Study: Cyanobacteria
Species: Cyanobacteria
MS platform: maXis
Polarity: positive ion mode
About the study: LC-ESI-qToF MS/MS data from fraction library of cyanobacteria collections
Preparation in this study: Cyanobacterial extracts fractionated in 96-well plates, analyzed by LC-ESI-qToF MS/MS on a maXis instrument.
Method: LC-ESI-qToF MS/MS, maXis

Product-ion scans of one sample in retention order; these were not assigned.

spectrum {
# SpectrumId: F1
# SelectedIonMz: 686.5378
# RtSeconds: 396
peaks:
1) 107.084  10
2) 270.311  21
3) 272.929  11
4) 295.141  10
5) 334.857  12
6) 343.229  10
7) 344.234  9
8) 349.167  8
9) 359.216  11
10) 363.249  100
11) 364.250  27
12) 417.176  20
13) 418.171  9
14) 495.290  9
15) 557.251  8
16) 576.235  8
17) 641.079  10
18) 683.443  9
}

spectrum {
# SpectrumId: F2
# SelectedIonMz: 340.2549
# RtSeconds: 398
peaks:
1) 165.121  62
2) 175.104  54
3) 181.121  55
4) 193.148  59
5) 195.136  89
6) 195.164  50
7) 207.102  76
8) 225.125  50
9) 241.183  89
10) 249.177  58
11) 251.130  100
12) 268.007  50
13) 271.161  51
14) 277.211  55
15) 292.196  78
16) 297.139  95
17) 313.200  71
18) 321.238  61
}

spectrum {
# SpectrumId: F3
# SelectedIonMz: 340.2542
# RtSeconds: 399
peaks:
1) 119.081  34
2) 125.029  33
3) 135.114  51
4) 149.129  75
5) 171.065  44
6) 195.102  46
7) 195.138  100
8) 197.114  36
9) 199.049  40
10) 208.079  34
11) 223.132  38
12) 236.143  48
13) 241.179  35
14) 277.219  45
15) 292.199  34
16) 292.889  36
17) 293.239  36
18) 295.271  38
}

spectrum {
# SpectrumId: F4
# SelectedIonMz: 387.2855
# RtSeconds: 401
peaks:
1) 99.054  27
2) 161.101  27
3) 178.948  30
4) 179.060  29
5) 219.135  33
6) 257.126  28
7) 269.145  27
8) 293.076  39
9) 309.210  29
10) 314.245  29
11) 317.211  31
12) 320.205  27
13) 331.150  33
14) 347.221  31
15) 379.331  28
16) 385.177  100
17) 385.234  47
18) 385.289  64
}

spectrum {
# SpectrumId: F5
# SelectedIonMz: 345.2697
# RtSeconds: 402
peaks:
1) 117.066  20
2) 118.074  19
3) 131.086  17
4) 133.098  19
5) 169.103  19
6) 177.092  21
7) 189.167  17
8) 233.152  20
9) 242.064  17
10) 267.002  23
11) 270.327  20
12) 285.099  18
13) 297.923  19
14) 301.214  22
15) 309.217  17
16) 327.229  19
17) 335.057  17
18) 343.227  100
}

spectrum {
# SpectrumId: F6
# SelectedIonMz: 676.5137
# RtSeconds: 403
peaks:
1) 144.080  10
2) 217.081  14
3) 233.143  9
4) 293.162  9
5) 321.167  11
6) 337.122  10
7) 340.225  83
8) 341.220  17
9) 342.224  10
10) 343.215  23
11) 345.232  13
12) 359.146  10
13) 359.218  100
14) 360.222  17
15) 363.249  56
16) 433.208  12
17) 521.266  11
18) 673.307  12
}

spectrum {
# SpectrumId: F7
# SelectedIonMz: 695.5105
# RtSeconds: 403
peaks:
1) 220.938  8
2) 271.160  9
3) 289.924  10
4) 301.222  8
5) 340.223  8
6) 356.212  15
7) 359.219  100
8) 360.226  9
9) 360.285  11
10) 361.223  12
11) 362.703  9
12) 363.255  25
13) 377.230  9
14) 431.210  9
15) 561.113  8
16) 579.785  9
17) 582.293  8
18) 693.476  10
}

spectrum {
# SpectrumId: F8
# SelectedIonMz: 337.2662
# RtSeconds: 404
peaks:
1) 97.103  8
2) 107.049  8
3) 107.086  8
4) 133.098  8
5) 135.081  14
6) 149.093  9
7) 182.108  9
8) 187.908  8
9) 193.187  8
10) 223.131  21
11) 235.207  9
12) 259.047  8
13) 273.184  15
14) 289.167  8
15) 291.195  100
16) 292.198  25
17) 317.211  8
18) 319.225  14
}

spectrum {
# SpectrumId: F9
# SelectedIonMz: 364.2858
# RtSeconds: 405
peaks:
1) 113.132  86
2) 131.086  90
3) 161.132  69
4) 175.937  74
5) 226.947  71
6) 234.160  84
7) 236.239  78
8) 245.220  66
9) 262.131  79
10) 264.973  67
11) 265.197  100
12) 266.150  69
13) 286.314  93
14) 305.252  88
15) 342.119  78
16) 361.224  88
17) 362.032  83
18) 362.214  84
}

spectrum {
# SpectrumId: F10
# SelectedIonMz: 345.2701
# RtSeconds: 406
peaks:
1) 117.070  16
2) 193.120  23
3) 213.126  23
4) 220.140  21
5) 221.113  44
6) 222.120  36
7) 222.152  18
8) 235.124  20
9) 237.185  17
10) 260.170  42
11) 261.186  18
12) 270.322  19
13) 273.183  18
14) 289.951  18
15) 301.174  52
16) 343.120  17
17) 343.221  100
18) 343.262  18
}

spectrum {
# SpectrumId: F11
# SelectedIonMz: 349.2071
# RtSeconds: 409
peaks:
1) 102.983  50
2) 107.880  58
3) 129.073  59
4) 173.127  47
5) 175.109  81
6) 185.095  45
7) 221.114  84
8) 235.130  72
9) 261.146  78
10) 272.302  45
11) 292.164  48
12) 301.174  100
13) 315.092  50
14) 326.111  50
15) 331.258  82
16) 333.282  68
17) 347.223  83
18) 347.253  75
}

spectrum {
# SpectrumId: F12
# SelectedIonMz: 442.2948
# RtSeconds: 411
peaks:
1) 107.086  33
2) 143.083  60
3) 157.056  38
4) 163.009  38
5) 180.052  34
6) 231.190  38
7) 247.093  41
8) 251.185  36
9) 252.009  30
10) 269.188  54
11) 284.243  34
12) 307.146  32
13) 316.184  30
14) 363.700  49
15) 376.202  33
16) 411.907  32
17) 439.149  100
18) 440.156  46
}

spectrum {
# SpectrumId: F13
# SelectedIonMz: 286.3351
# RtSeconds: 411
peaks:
1) 141.065  47
2) 147.114  58
3) 149.146  100
4) 207.096  61
5) 220.934  50
6) 229.098  53
7) 231.172  47
8) 236.080  53
9) 237.829  61
10) 254.041  49
11) 268.297  83
12) 269.126  54
13) 272.245  70
14) 284.295  61
15) 284.326  41
}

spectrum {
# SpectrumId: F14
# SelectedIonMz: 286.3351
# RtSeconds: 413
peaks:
1) 98.031  41
2) 138.133  37
3) 155.085  33
4) 167.094  34
5) 176.067  38
6) 188.984  27
7) 195.030  40
8) 195.069  30
9) 202.008  42
10) 217.025  30
11) 217.084  27
12) 220.929  33
13) 252.135  40
14) 268.299  23
15) 284.290  48
16) 284.329  100
}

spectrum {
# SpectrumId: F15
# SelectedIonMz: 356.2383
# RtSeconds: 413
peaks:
1) 109.066  5
2) 111.043  5
3) 125.058  11
4) 137.059  20
5) 155.112  5
6) 182.079  5
7) 193.123  6
8) 213.164  5
9) 220.935  5
10) 277.178  100
11) 278.183  30
12) 291.203  5
13) 296.198  5
14) 306.780  5
15) 322.317  8
16) 323.220  8
17) 324.227  5
18) 338.376  7
}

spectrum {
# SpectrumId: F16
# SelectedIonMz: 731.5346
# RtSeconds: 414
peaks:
1) 238.146  3
2) 291.118  3
3) 303.936  3
4) 375.242  3
5) 376.183  3
6) 376.252  2
7) 376.823  3
8) 377.229  100
9) 378.234  25
10) 379.240  7
11) 385.194  2
12) 386.143  3
13) 439.154  3
14) 450.244  2
15) 579.071  2
16) 581.045  2
17) 657.276  3
18) 659.294  3
}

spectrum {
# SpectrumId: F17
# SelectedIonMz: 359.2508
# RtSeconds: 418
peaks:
1) 155.105  68
2) 173.117  70
3) 183.882  75
4) 187.143  67
5) 214.011  78
6) 223.073  75
7) 231.893  65
8) 273.145  100
9) 274.153  71
10) 277.179  71
11) 280.195  67
12) 288.921  94
13) 301.171  71
14) 341.270  68
15) 352.226  81
16) 357.150  84
17) 357.199  100
18) 357.387  70
}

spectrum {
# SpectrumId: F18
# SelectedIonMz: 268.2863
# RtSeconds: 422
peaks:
1) 51.079  63
2) 156.135  73
3) 170.150  51
4) 184.179  81
5) 195.178  80
6) 196.171  63
7) 201.914  100
8) 211.132  76
9) 212.201  71
10) 218.914  64
11) 226.030  66
12) 226.111  88
13) 261.091  73
}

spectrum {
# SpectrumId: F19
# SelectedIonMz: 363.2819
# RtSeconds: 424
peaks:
1) 149.020  48
2) 149.151  25
3) 151.119  27
4) 200.022  31
5) 261.147  51
6) 277.208  53
7) 297.150  26
8) 297.254  33
9) 298.170  27
10) 301.212  29
11) 316.871  32
12) 319.110  31
13) 326.179  34
14) 331.744  25
15) 333.671  27
16) 349.029  28
17) 361.199  34
18) 361.232  100
}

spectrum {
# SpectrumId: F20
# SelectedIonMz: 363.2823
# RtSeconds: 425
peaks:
1) 119.088  32
2) 120.087  29
3) 131.088  30
4) 149.132  41
5) 158.967  52
6) 169.021  30
7) 217.023  31
8) 226.956  34
9) 247.209  33
10) 263.198  30
11) 265.191  32
12) 286.311  31
13) 297.151  38
14) 317.765  34
15) 333.203  34
16) 346.310  34
17) 361.189  52
18) 361.234  100
}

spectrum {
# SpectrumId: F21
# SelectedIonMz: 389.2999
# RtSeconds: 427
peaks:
1) 122.059  41
2) 127.071  41
3) 200.828  52
4) 218.132  62
5) 230.006  56
6) 248.139  42
7) 251.135  54
8) 275.192  44
9) 291.169  59
10) 297.103  43
11) 312.326  56
12) 325.156  49
13) 348.918  77
14) 369.168  70
15) 369.208  100
16) 386.261  43
17) 387.187  49
18) 387.257  66
}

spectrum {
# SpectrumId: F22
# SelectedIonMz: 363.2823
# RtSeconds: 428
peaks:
1) 139.084  39
2) 142.978  35
3) 157.116  39
4) 159.123  51
5) 163.146  45
6) 175.157  33
7) 191.143  43
8) 196.143  45
9) 199.148  37
10) 213.054  36
11) 261.111  38
12) 269.142  41
13) 323.078  34
14) 333.010  41
15) 343.269  33
16) 346.321  43
17) 355.238  51
18) 361.234  100
}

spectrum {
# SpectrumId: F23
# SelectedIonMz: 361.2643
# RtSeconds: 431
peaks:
1) 119.084  23
2) 133.103  25
3) 158.968  29
4) 167.112  19
5) 179.036  22
6) 192.019  19
7) 211.113  19
8) 224.914  22
9) 241.186  32
10) 274.195  22
11) 275.189  22
12) 282.910  22
13) 286.314  21
14) 298.037  22
15) 315.106  22
16) 325.250  22
17) 341.234  20
18) 359.219  100
}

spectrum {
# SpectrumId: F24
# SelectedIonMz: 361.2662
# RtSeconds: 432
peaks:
1) 130.029  38
2) 135.057  37
3) 137.029  36
4) 161.132  42
5) 216.118  36
6) 235.130  100
7) 249.847  40
8) 253.141  35
9) 274.191  52
10) 286.312  34
11) 290.209  38
12) 297.055  39
13) 300.342  36
14) 352.932  37
15) 353.901  42
16) 359.119  35
17) 359.220  99
18) 359.719  35
}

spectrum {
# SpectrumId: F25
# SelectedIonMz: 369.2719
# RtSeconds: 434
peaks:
1) 153.128  54
2) 158.964  64
3) 182.791  61
4) 188.118  50
5) 218.996  59
6) 242.129  52
7) 266.943  50
8) 291.253  61
9) 293.110  51
10) 305.158  51
11) 309.177  61
12) 315.123  55
13) 321.153  60
14) 327.201  56
15) 332.258  58
16) 349.181  51
17) 367.223  100
18) 367.321  58
}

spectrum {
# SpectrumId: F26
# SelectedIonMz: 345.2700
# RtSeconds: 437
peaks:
1) 107.086  34
2) 123.040  30
3) 143.067  28
4) 176.048  28
5) 183.110  30
6) 186.134  29
7) 203.104  27
8) 209.131  31
9) 213.162  23
10) 235.131  36
11) 251.129  26
12) 264.068  25
13) 278.895  30
14) 307.261  27
15) 313.170  32
16) 343.152  25
17) 343.223  100
18) 343.339  27
}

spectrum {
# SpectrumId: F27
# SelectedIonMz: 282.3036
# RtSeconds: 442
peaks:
1) 97.064  65
2) 133.099  100
3) 137.097  54
4) 142.121  91
5) 170.158  65
6) 173.148  56
7) 193.162  66
8) 195.175  66
9) 213.071  53
10) 217.197  56
11) 219.170  53
12) 220.217  51
13) 227.151  63
14) 235.216  65
15) 236.184  68
16) 237.182  63
17) 239.021  63
18) 245.790  56
}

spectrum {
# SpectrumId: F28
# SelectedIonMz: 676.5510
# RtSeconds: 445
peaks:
1) 117.036  7
2) 223.132  7
3) 235.131  11
4) 262.176  15
5) 274.150  7
6) 275.163  20
7) 315.190  8
8) 338.244  42
9) 339.255  10
10) 343.224  18
11) 359.220  14
12) 359.253  7
13) 361.233  100
14) 362.239  44
15) 392.237  9
16) 392.319  22
17) 393.322  7
18) 643.392  7
}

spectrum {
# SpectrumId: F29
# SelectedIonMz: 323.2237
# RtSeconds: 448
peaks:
1) 99.883  16
2) 105.070  13
3) 149.095  23
4) 151.077  14
5) 169.098  13
6) 174.137  14
7) 175.141  12
8) 204.149  13
9) 229.086  13
10) 275.199  100
11) 276.202  19
12) 277.176  13
13) 301.208  12
14) 303.229  15
15) 304.939  15
16) 311.272  15
17) 319.760  12
18) 321.171  39
}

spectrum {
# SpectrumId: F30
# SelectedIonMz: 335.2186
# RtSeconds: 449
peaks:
1) 124.987  34
2) 153.015  39
3) 168.985  43
4) 187.006  38
5) 191.014  38
6) 201.149  32
7) 213.999  40
8) 229.047  43
9) 235.130  57
10) 243.208  40
11) 279.088  47
12) 281.099  32
13) 289.152  32
14) 317.179  70
15) 320.277  41
16) 320.316  33
17) 333.150  100
18) 335.216  45
}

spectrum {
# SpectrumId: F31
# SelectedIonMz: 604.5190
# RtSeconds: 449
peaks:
1) 53.020  4
2) 108.091  7
3) 187.148  4
4) 282.278  16
5) 283.279  5
6) 316.264  4
7) 317.172  6
8) 320.234  4
9) 321.171  3
10) 321.241  6
11) 322.244  5
12) 323.194  100
13) 323.252  8
14) 324.198  46
15) 325.199  8
16) 325.253  4
17) 327.157  4
18) 327.193  3
}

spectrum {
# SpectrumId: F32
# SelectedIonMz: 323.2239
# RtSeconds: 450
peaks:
1) 45.900  60
2) 126.099  58
3) 131.104  59
4) 133.103  100
5) 155.102  51
6) 159.118  45
7) 175.961  64
8) 177.060  48
9) 195.136  54
10) 196.852  56
11) 202.967  46
12) 219.182  51
13) 249.191  54
14) 264.235  59
15) 275.204  79
16) 276.216  82
17) 278.190  51
18) 310.716  55
}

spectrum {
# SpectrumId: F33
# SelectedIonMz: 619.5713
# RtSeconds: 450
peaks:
1) 304.260  10
2) 305.268  3
3) 317.179  3
4) 323.193  4
5) 335.247  2
6) 337.234  7
7) 338.245  100
8) 339.248  24
9) 340.242  4
10) 343.223  5
11) 617.377  7
}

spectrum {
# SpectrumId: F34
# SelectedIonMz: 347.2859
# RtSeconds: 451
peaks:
1) 56.923  2
2) 267.159  2
3) 303.179  3
4) 304.260  100
5) 305.263  16
6) 306.267  6
7) 308.193  2
8) 322.274  3
9) 345.238  13
}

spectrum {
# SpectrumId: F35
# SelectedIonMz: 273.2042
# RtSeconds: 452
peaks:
1) 95.085  10
2) 109.102  7
3) 120.958  7
4) 123.116  7
5) 139.110  8
6) 149.068  7
7) 168.098  8
8) 174.158  10
9) 207.205  7
10) 211.203  11
11) 212.208  18
12) 229.216  48
13) 230.220  100
14) 231.216  23
15) 247.227  16
16) 248.227  20
17) 249.233  12
18) 270.260  8
}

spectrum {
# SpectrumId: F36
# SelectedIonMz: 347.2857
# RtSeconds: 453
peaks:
1) 267.160  8
2) 285.172  4
3) 286.184  3
4) 303.182  4
5) 304.180  2
6) 304.260  100
7) 305.262  24
8) 307.270  2
9) 345.237  17
}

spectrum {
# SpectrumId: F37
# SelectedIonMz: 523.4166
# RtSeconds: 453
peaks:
1) 59.890  9
2) 124.907  10
3) 168.093  9
4) 211.207  18
5) 226.016  11
6) 230.226  8
7) 240.099  9
8) 262.179  8
9) 267.161  9
10) 273.179  100
11) 274.182  14
12) 285.170  9
13) 293.165  10
14) 316.216  8
15) 317.165  9
16) 317.189  11
17) 325.199  9
18) 517.429  9
}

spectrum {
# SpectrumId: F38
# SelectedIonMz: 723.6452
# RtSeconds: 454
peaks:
1) 260.144  10
2) 267.162  44
3) 268.165  13
4) 285.170  31
5) 303.185  23
6) 339.244  10
7) 381.183  10
8) 385.238  13
9) 413.271  12
10) 494.967  10
11) 495.251  10
12) 495.373  100
13) 496.376  41
14) 513.381  36
15) 513.455  10
16) 515.384  15
17) 653.332  16
18) 721.458  14
}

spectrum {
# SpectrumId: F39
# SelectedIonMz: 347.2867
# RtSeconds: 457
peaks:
1) 212.065  3
2) 220.986  3
3) 223.123  3
4) 245.130  3
5) 267.166  4
6) 268.170  5
7) 285.173  4
8) 286.182  3
9) 302.823  3
10) 303.185  3
11) 304.260  100
12) 305.266  26
13) 308.326  3
14) 311.106  3
15) 313.223  3
16) 345.184  3
17) 345.238  17
18) 345.296  3
}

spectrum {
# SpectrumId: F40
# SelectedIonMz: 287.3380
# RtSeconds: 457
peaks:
1) 155.065  28
2) 211.202  29
3) 215.261  38
4) 220.938  25
5) 225.989  25
6) 226.872  33
7) 229.219  26
8) 237.909  28
9) 246.821  29
10) 257.197  23
11) 266.213  28
12) 267.162  53
13) 268.167  24
14) 271.199  29
15) 275.709  35
16) 285.167  100
17) 285.281  28
18) 285.340  23
}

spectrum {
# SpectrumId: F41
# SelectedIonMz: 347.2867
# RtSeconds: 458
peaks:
1) 167.099  3
2) 203.987  4
3) 267.163  9
4) 273.182  4
5) 285.170  8
6) 304.261  100
7) 305.265  24
8) 306.259  4
9) 345.237  17
}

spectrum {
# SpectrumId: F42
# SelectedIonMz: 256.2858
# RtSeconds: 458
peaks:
1) 95.084  81
2) 113.959  70
3) 135.115  87
4) 182.084  100
5) 197.979  68
6) 207.176  85
7) 225.747  75
8) 226.028  75
9) 239.742  72
}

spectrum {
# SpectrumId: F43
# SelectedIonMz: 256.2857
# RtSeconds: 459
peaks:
1) 88.073  79
2) 90.939  72
3) 100.088  79
4) 102.095  82
5) 113.972  64
6) 119.089  64
7) 144.099  69
8) 160.023  67
9) 170.013  72
10) 175.060  71
11) 189.159  67
12) 191.138  71
13) 211.055  87
14) 212.143  100
15) 227.019  79
16) 229.138  74
17) 231.926  89
18) 238.137  75
}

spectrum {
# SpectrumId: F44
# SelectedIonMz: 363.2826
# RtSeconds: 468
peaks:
1) 135.077  15
2) 193.084  5
3) 233.145  9
4) 234.159  100
5) 235.162  17
6) 247.167  6
7) 251.162  9
8) 263.162  8
9) 266.156  7
10) 275.161  50
11) 276.162  14
12) 277.216  6
13) 304.255  5
14) 316.159  5
15) 324.163  9
16) 345.240  8
17) 346.247  8
18) 361.234  7
}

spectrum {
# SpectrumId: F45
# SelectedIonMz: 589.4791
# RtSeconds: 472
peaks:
1) 107.961  6
2) 135.052  7
3) 158.984  7
4) 254.904  6
5) 289.115  7
6) 304.260  7
7) 306.274  11
8) 307.224  100
9) 308.226  36
10) 329.199  7
11) 338.230  6
12) 381.714  7
13) 433.158  6
14) 448.927  7
15) 504.972  6
16) 544.195  6
17) 548.105  6
18) 572.911  7
}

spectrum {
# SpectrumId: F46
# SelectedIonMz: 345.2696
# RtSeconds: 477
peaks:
1) 123.119  59
2) 154.088  58
3) 157.099  67
4) 159.075  61
5) 169.101  64
6) 188.121  83
7) 217.163  75
8) 267.174  63
9) 275.202  56
10) 278.141  72
11) 283.141  67
12) 283.207  58
13) 299.164  78
14) 302.149  69
15) 304.262  100
16) 305.266  58
17) 306.261  56
18) 324.120  59
}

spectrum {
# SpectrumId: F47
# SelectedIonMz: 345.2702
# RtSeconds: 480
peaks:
1) 111.077  36
2) 129.060  26
3) 145.082  26
4) 149.134  28
5) 156.897  30
6) 161.794  32
7) 173.135  26
8) 181.197  31
9) 240.235  28
10) 269.182  27
11) 301.205  26
12) 303.059  35
13) 304.262  100
14) 307.241  34
15) 314.252  26
16) 317.201  31
17) 329.870  28
18) 343.220  26
}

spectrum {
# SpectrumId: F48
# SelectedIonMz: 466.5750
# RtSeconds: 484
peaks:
1) 140.069  74
2) 238.050  73
3) 259.938  73
4) 268.310  68
5) 285.146  73
6) 307.208  89
7) 327.222  65
8) 329.901  79
9) 331.077  65
10) 357.213  97
11) 371.187  65
12) 384.998  66
13) 399.790  82
14) 403.139  90
15) 417.979  100
16) 436.335  77
17) 455.286  66
18) 458.224  81
}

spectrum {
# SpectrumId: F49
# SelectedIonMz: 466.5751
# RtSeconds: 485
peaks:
1) 171.138  57
2) 171.805  60
3) 262.155  74
4) 271.120  63
5) 337.184  57
6) 340.186  68
7) 355.178  65
8) 357.198  65
9) 359.258  63
10) 367.684  66
11) 376.202  60
12) 379.820  56
13) 398.963  65
14) 399.187  66
15) 401.168  65
16) 402.169  66
17) 423.123  100
18) 454.713  78
}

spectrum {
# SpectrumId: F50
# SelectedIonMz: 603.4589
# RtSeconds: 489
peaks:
1) 187.047  7
2) 287.321  7
3) 319.194  27
4) 320.196  9
5) 320.227  6
6) 323.185  9
7) 325.210  100
8) 325.274  6
9) 326.216  18
10) 327.222  6
11) 337.203  31
12) 338.207  22
13) 341.198  6
14) 356.218  6
15) 359.070  7
16) 546.276  6
17) 561.411  8
18) 600.434  9
}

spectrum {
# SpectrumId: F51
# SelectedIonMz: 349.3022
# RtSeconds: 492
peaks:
1) 50.993  67
2) 161.155  61
3) 171.099  63
4) 191.072  52
5) 216.923  48
6) 221.152  49
7) 227.181  61
8) 231.215  48
9) 250.902  58
10) 284.022  51
11) 304.276  53
12) 308.228  49
13) 320.893  49
14) 326.240  54
15) 328.137  67
16) 329.245  49
17) 334.165  100
18) 347.192  52
}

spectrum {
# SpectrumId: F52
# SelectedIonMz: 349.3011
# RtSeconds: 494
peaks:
1) 129.067  38
2) 135.115  34
3) 161.967  41
4) 171.102  39
5) 191.105  40
6) 191.140  38
7) 197.134  38
8) 227.169  36
9) 280.885  37
10) 283.174  62
11) 289.220  40
12) 294.113  56
13) 303.180  40
14) 307.268  45
15) 331.183  39
16) 338.223  46
17) 347.177  100
18) 347.226  49
}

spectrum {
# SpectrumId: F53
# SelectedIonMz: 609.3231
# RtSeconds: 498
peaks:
1) 239.157  59
2) 358.208  54
3) 362.203  51
4) 396.697  54
5) 407.229  61
6) 420.306  48
7) 453.107  48
8) 472.226  54
9) 476.215  63
10) 496.292  54
11) 501.229  54
12) 503.237  63
13) 521.289  49
14) 547.109  48
15) 559.228  80
16) 560.237  100
17) 591.267  60
18) 593.267  58
}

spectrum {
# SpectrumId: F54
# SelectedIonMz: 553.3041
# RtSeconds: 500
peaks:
1) 170.891  77
2) 199.094  91
3) 226.120  84
4) 226.947  68
5) 257.085  77
6) 261.088  100
7) 269.204  67
8) 285.113  70
9) 324.840  77
10) 351.871  72
11) 357.206  75
12) 418.879  70
13) 468.229  68
14) 489.277  68
15) 525.362  68
16) 550.596  70
17) 551.231  72
18) 551.656  77
}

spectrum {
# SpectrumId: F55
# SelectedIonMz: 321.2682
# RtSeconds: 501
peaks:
1) 96.084  58
2) 111.980  54
3) 139.073  65
4) 177.201  72
5) 214.107  76
6) 214.923  47
7) 233.939  84
8) 275.192  51
9) 276.005  68
10) 276.901  58
11) 279.247  85
12) 287.237  49
13) 300.915  49
14) 303.232  58
15) 305.245  53
16) 319.151  100
17) 319.197  65
18) 319.295  49
}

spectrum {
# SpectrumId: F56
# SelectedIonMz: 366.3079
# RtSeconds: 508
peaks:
1) 131.969  44
2) 149.095  29
3) 177.140  30
4) 204.145  30
5) 229.291  45
6) 235.129  100
7) 236.128  42
8) 263.161  34
9) 299.129  35
10) 299.201  29
11) 303.121  32
12) 314.149  35
13) 340.127  32
14) 343.228  29
15) 347.248  61
16) 355.767  35
17) 363.149  30
18) 364.253  35
}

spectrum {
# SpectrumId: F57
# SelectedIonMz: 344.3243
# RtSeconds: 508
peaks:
1) 103.056  57
2) 105.067  65
3) 106.071  60
4) 122.098  93
5) 123.114  43
6) 139.867  60
7) 199.029  100
8) 204.134  49
9) 206.195  49
10) 223.870  56
11) 233.224  45
12) 280.175  45
13) 305.140  46
}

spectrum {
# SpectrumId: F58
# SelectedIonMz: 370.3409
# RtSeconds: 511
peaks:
1) 109.103  81
2) 119.090  70
3) 158.095  62
4) 159.009  60
5) 169.100  60
6) 202.973  69
7) 203.180  63
8) 219.049  58
9) 237.124  66
10) 256.877  78
11) 267.229  69
12) 304.893  56
13) 308.133  55
14) 313.324  60
15) 314.343  55
16) 331.239  53
17) 345.210  100
18) 368.431  59
}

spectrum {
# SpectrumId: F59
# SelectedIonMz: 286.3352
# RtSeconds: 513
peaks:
1) 85.103  34
2) 91.082  34
3) 127.067  29
4) 163.075  37
5) 189.169  69
6) 194.117  47
7) 207.173  35
8) 217.075  48
9) 220.931  100
10) 229.237  33
11) 240.183  35
12) 243.056  30
13) 255.092  30
14) 267.220  37
15) 268.298  57
16) 274.143  49
17) 284.159  33
18) 284.289  47
}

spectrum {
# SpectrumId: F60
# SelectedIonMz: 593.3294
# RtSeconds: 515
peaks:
1) 431.185  6
2) 446.209  6
3) 447.214  18
4) 459.220  6
5) 460.226  21
6) 461.231  19
7) 462.235  8
8) 473.236  5
9) 492.250  10
10) 493.254  5
11) 505.222  16
12) 506.225  5
13) 533.255  100
14) 534.258  40
15) 535.256  8
16) 561.247  6
17) 564.239  8
18) 565.280  6
}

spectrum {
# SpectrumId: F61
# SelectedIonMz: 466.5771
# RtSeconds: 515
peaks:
1) 113.098  86
2) 161.051  94
3) 177.084  82
4) 243.288  80
5) 268.323  71
6) 274.083  96
7) 288.931  80
8) 300.100  88
9) 301.222  69
10) 360.224  73
11) 365.141  88
12) 384.058  84
13) 413.933  78
14) 445.220  88
15) 452.306  100
16) 454.318  82
17) 464.232  78
18) 464.674  96
}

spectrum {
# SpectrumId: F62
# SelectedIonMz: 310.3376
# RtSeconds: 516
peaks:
1) 125.129  43
2) 149.133  61
3) 167.178  53
4) 168.090  49
5) 170.155  55
6) 184.173  45
7) 187.022  54
8) 213.036  50
9) 228.138  42
10) 248.301  45
11) 267.115  50
12) 272.889  46
13) 275.297  41
14) 277.271  50
15) 293.178  45
16) 293.284  40
17) 298.166  42
18) 308.231  100
}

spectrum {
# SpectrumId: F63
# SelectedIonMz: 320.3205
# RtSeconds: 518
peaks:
1) 125.927  68
2) 185.886  100
3) 209.142  79
4) 220.175  91
5) 221.157  67
6) 239.156  86
7) 249.126  100
8) 250.290  82
9) 260.198  82
10) 269.194  89
11) 274.060  67
12) 274.179  75
13) 275.201  68
14) 277.709  89
15) 281.886  74
16) 283.167  68
17) 301.132  72
18) 318.217  72
}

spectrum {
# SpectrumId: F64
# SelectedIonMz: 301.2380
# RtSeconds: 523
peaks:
1) 97.103  5
2) 103.074  10
3) 125.132  5
4) 163.138  5
5) 188.123  6
6) 201.198  6
7) 220.211  7
8) 229.237  8
9) 239.234  7
10) 241.244  8
11) 257.247  35
12) 258.249  100
13) 259.255  7
14) 275.253  7
15) 276.261  24
16) 277.259  8
17) 298.311  11
18) 299.315  10
}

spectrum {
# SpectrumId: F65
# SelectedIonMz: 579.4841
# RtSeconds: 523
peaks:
1) 165.214  4
2) 221.219  4
3) 287.152  4
4) 301.211  100
5) 302.214  31
6) 303.211  4
7) 342.219  4
8) 423.317  5
9) 445.297  4
10) 457.403  4
11) 465.190  4
12) 513.310  4
13) 516.249  4
14) 531.235  4
15) 533.227  3
16) 548.036  4
17) 549.252  5
18) 577.870  4
}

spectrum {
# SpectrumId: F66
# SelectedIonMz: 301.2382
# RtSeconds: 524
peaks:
1) 123.123  4
2) 125.096  4
3) 139.110  4
4) 164.149  4
5) 193.176  4
6) 221.125  4
7) 228.960  4
8) 239.234  13
9) 240.240  30
10) 240.282  4
11) 257.249  33
12) 258.250  100
13) 259.251  15
14) 260.258  4
15) 275.257  7
16) 276.257  17
17) 298.336  4
18) 299.320  10
}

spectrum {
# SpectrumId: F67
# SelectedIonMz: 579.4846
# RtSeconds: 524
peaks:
1) 165.163  4
2) 175.073  5
3) 187.872  5
4) 203.056  5
5) 225.075  6
6) 299.223  5
7) 301.211  100
8) 302.182  5
9) 302.213  24
10) 303.218  6
11) 311.292  5
12) 338.201  5
13) 413.335  5
14) 461.682  5
15) 506.270  5
16) 553.265  5
17) 562.288  5
18) 577.419  8
}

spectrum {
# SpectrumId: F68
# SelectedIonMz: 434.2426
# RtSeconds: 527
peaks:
1) 112.022  24
2) 226.953  28
3) 257.248  27
4) 266.176  31
5) 301.209  46
6) 307.201  25
7) 313.209  22
8) 313.257  23
9) 340.195  24
10) 361.763  22
11) 362.250  56
12) 392.192  22
13) 398.229  100
14) 399.229  62
15) 400.228  84
16) 431.289  22
17) 431.883  22
18) 432.402  25
}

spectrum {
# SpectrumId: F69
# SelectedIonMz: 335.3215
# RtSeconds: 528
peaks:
1) 241.947  29
2) 255.015  27
3) 257.244  46
4) 258.241  34
5) 276.216  29
6) 284.072  32
7) 285.225  33
8) 285.734  37
9) 286.238  30
10) 294.191  30
11) 294.231  88
12) 295.193  100
13) 303.240  33
14) 313.209  45
15) 314.208  36
16) 317.222  35
17) 331.212  87
18) 333.241  35
}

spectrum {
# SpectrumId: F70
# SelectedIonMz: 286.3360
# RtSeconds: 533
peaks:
1) 96.086  5
2) 139.108  6
3) 144.106  7
4) 146.088  7
5) 147.124  5
6) 181.111  7
7) 200.225  5
8) 207.105  6
9) 219.064  5
10) 229.192  5
11) 245.005  5
12) 246.078  5
13) 248.249  6
14) 265.252  5
15) 268.265  6
16) 268.294  5
17) 284.136  6
18) 284.294  100
}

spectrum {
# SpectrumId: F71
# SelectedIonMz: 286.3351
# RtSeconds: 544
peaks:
1) 131.889  17
2) 134.925  18
3) 158.012  19
4) 192.024  18
5) 202.970  17
6) 208.050  25
7) 215.086  17
8) 220.938  23
9) 227.130  20
10) 244.905  17
11) 246.158  18
12) 250.287  18
13) 253.096  19
14) 268.264  18
15) 268.297  28
16) 277.994  17
17) 284.295  100
18) 284.337  35
}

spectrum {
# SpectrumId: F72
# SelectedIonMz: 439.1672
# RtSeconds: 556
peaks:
1) 109.105  12
2) 139.110  13
3) 155.085  13
4) 157.081  15
5) 184.937  13
6) 195.183  12
7) 220.933  15
8) 266.836  12
9) 273.182  12
10) 277.173  32
11) 288.936  16
12) 327.223  24
13) 345.231  21
14) 367.348  13
15) 437.128  100
16) 437.237  26
17) 437.295  13
18) 437.367  14
}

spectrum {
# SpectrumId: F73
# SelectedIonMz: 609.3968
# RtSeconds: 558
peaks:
1) 107.090  23
2) 190.162  27
3) 226.109  25
4) 336.921  22
5) 421.239  100
6) 422.237  33
7) 435.254  38
8) 461.237  19
9) 493.264  46
10) 507.269  20
11) 522.299  68
12) 523.299  36
13) 526.887  20
14) 535.357  19
15) 553.263  26
16) 581.314  79
17) 582.314  26
18) 607.289  19
}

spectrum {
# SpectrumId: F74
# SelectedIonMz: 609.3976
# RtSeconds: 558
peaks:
1) 226.956  13
2) 407.220  14
3) 421.238  51
4) 422.242  23
5) 435.263  12
6) 479.242  12
7) 493.250  34
8) 494.264  22
9) 495.277  13
10) 507.275  19
11) 508.275  26
12) 522.297  45
13) 523.299  35
14) 553.276  12
15) 580.294  13
16) 581.308  100
17) 582.318  32
18) 595.304  14
}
